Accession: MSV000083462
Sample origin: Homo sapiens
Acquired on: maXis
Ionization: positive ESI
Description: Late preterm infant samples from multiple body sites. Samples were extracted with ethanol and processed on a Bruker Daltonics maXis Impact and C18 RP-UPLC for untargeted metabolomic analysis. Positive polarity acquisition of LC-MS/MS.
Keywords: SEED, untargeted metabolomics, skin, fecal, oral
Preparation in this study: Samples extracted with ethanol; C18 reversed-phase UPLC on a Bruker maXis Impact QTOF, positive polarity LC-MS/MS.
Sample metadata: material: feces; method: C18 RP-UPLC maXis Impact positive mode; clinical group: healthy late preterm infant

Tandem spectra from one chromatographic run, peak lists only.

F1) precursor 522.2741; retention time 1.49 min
m/z (Th)	int
468.241	28
450.229	23
438.229	56
325.215	18
325.142	17
305.190	17
277.194	47
248.152	19
231.144	17
230.141	100
212.131	52
196.134	26
194.119	19
164.109	31

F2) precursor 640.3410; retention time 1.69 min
m/z (Th)	int
425.255	12
424.252	49
406.240	23
395.243	24
394.241	100
335.202	13
307.207	22
305.192	29
278.199	12
277.196	60
230.142	21
196.137	27
194.121	13
164.110	13

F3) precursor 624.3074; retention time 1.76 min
m/z (Th)	int
622.040	100
558.025	3
540.016	9
477.997	4
476.002	2
408.222	2
393.979	2
379.213	2
378.209	8
265.157	3
264.147	2
263.143	11
236.152	2
235.149	11

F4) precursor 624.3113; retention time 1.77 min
m/z (Th)	int
622.041	100
558.025	3
540.018	9
478.000	4
476.005	2
408.221	2
378.209	8
375.187	2
293.156	2
265.159	3
264.147	2
263.144	11
235.148	9
116.073	2

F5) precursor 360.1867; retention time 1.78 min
m/z (Th)	int
267.067	4
197.131	6
181.052	20
179.120	4
164.079	9
163.079	100
140.050	4
130.124	10
129.066	4
116.071	4
106.036	9
105.035	85
86.095	4
84.044	4

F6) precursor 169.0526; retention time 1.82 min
m/z (Th)	int
169.053	3
142.060	3
141.057	32
126.033	22
124.017	4
113.014	2
112.012	6
111.009	100
97.029	4
96.023	3
85.030	2
84.963	4
81.035	6
68.999	11

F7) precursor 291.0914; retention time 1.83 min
m/z (Th)	int
207.066	13
189.058	6
179.077	9
161.063	15
147.046	20
143.052	6
140.046	7
139.041	87
139.020	6
131.092	8
130.089	100
123.046	63
119.051	7
84.084	43

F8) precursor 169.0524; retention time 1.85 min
m/z (Th)	int
153.021	2
142.062	2
141.057	34
127.037	2
126.034	39
124.016	3
112.014	3
111.046	3
111.010	100
109.031	4
98.039	3
81.037	5
69.000	13

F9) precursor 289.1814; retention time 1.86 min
m/z (Th)	int
207.071	6
189.061	4
171.034	3
165.064	4
161.064	10
151.045	4
147.045	12
143.053	4
139.040	32
131.094	9
130.089	100
123.046	22
85.084	4
84.083	35

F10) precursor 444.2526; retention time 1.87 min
m/z (Th)	int
294.187	2
266.191	2
265.151	1
182.103	10
181.101	100
154.109	4
153.105	51
133.062	5
126.114	4
125.110	43
108.083	2
96.084	1

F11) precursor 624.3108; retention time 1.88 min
m/z (Th)	int
622.042	100
558.029	4
540.017	11
477.998	4
408.222	8
379.213	5
378.210	24
293.155	8
283.171	5
265.160	10
264.148	5
263.144	29
235.148	25
154.089	4

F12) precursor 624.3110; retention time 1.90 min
m/z (Th)	int
622.043	100
540.017	10
408.223	10
379.213	7
378.211	28
293.155	11
283.171	7
265.160	12
264.148	6
263.144	34
236.152	6
235.149	33
154.089	5
116.073	6

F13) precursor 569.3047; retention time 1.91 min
m/z (Th)	int
551.296	7
533.281	8
389.237	21
372.228	5
371.225	25
353.214	22
324.207	19
323.203	100
245.191	14
230.143	13
210.116	5
196.137	27
164.110	15
86.099	5

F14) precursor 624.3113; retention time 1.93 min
m/z (Th)	int
622.043	100
540.017	11
408.223	12
379.214	8
378.210	33
301.181	7
293.155	14
283.171	10
265.160	18
264.148	7
263.144	43
235.149	41
154.089	7
116.073	9

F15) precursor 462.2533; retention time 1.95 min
m/z (Th)	int
378.209	13
311.168	15
301.184	31
284.173	23
283.172	89
265.156	20
263.144	26
237.165	18
235.149	57
230.144	18
212.133	22
206.107	20
188.095	100
116.072	29

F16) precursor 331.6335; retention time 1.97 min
m/z (Th)	int
174.118	2
167.073	3
156.106	1
150.066	10
149.063	100
137.065	1
116.075	1
106.039	1
105.036	24
95.050	2

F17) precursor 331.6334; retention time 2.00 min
m/z (Th)	int
174.114	2
167.074	2
150.067	11
149.063	100
137.062	2
106.039	1
105.036	29

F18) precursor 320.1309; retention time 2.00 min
m/z (Th)	int
215.083	9
205.101	12
189.078	10
188.074	100
170.060	7
159.095	42
158.089	9
146.063	59
144.083	6
143.048	10
142.072	7
132.082	14
130.069	15
118.067	7

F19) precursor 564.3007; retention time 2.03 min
m/z (Th)	int
389.237	17
371.227	25
353.215	26
323.204	100
283.134	17
255.140	14
245.192	17
230.143	19
199.112	44
196.137	34
171.116	13
164.110	20
133.064	20
86.098	13

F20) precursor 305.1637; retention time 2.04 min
m/z (Th)	int
305.164	100
241.098	1
153.072	1
149.065	1
138.068	2
137.063	17
131.074	1
122.039	1
105.037	1
94.043	1

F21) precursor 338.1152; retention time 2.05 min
m/z (Th)	int
338.116	100
253.096	24
252.093	53
191.025	23
167.024	26
151.011	53
149.015	49
116.073	34
86.099	31

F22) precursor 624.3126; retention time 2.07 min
m/z (Th)	int
622.044	100
408.222	23
379.215	13
378.211	60
301.183	12
293.156	24
283.172	16
265.160	28
264.148	12
263.145	71
236.152	12
235.149	69
154.090	14
116.073	17

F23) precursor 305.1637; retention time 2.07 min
m/z (Th)	int
305.164	100
215.024	1
155.044	1
138.065	1
137.063	10
122.038	2

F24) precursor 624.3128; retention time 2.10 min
m/z (Th)	int
622.044	100
445.229	11
408.223	20
379.215	14
378.212	60
301.183	13
293.156	23
283.171	13
265.161	27
264.149	12
263.145	71
235.150	67
154.090	13
116.073	15

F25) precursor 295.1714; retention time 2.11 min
m/z (Th)	int
215.025	2
197.017	1
179.004	2
150.080	2
148.043	2
137.083	7
136.078	100
132.083	2
121.069	2
120.055	2
119.052	16
105.037	2
91.057	10
86.099	2

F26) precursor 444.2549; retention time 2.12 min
m/z (Th)	int
246.151	9
213.127	4
200.114	9
199.112	100
185.134	9
181.101	16
172.120	7
171.116	53
153.105	12
143.121	29
133.064	20
125.110	7
114.094	32
86.099	15

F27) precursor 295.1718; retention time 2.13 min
m/z (Th)	int
215.026	2
179.007	2
138.059	2
137.081	4
136.079	100
129.101	2
120.051	2
119.053	15
118.066	2
92.061	2
91.057	13
86.096	2
83.087	2

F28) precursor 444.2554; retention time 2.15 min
m/z (Th)	int
284.205	5
246.152	4
200.114	9
199.112	100
185.132	7
181.101	18
172.120	5
171.117	57
153.105	8
143.121	36
133.064	17
125.109	6
114.094	31
86.099	15

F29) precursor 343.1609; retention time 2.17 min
m/z (Th)	int
195.046	4
185.085	34
182.095	4
170.062	5
164.083	14
163.079	100
154.065	10
153.058	29
141.107	3
125.065	6
116.073	4
106.038	5
105.036	95
86.100	4

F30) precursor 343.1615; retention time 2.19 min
m/z (Th)	int
215.144	3
185.085	100
170.065	6
164.083	7
163.079	82
154.066	31
153.058	70
139.045	3
125.062	19
110.072	4
106.040	7
105.036	89
84.083	3
84.048	3
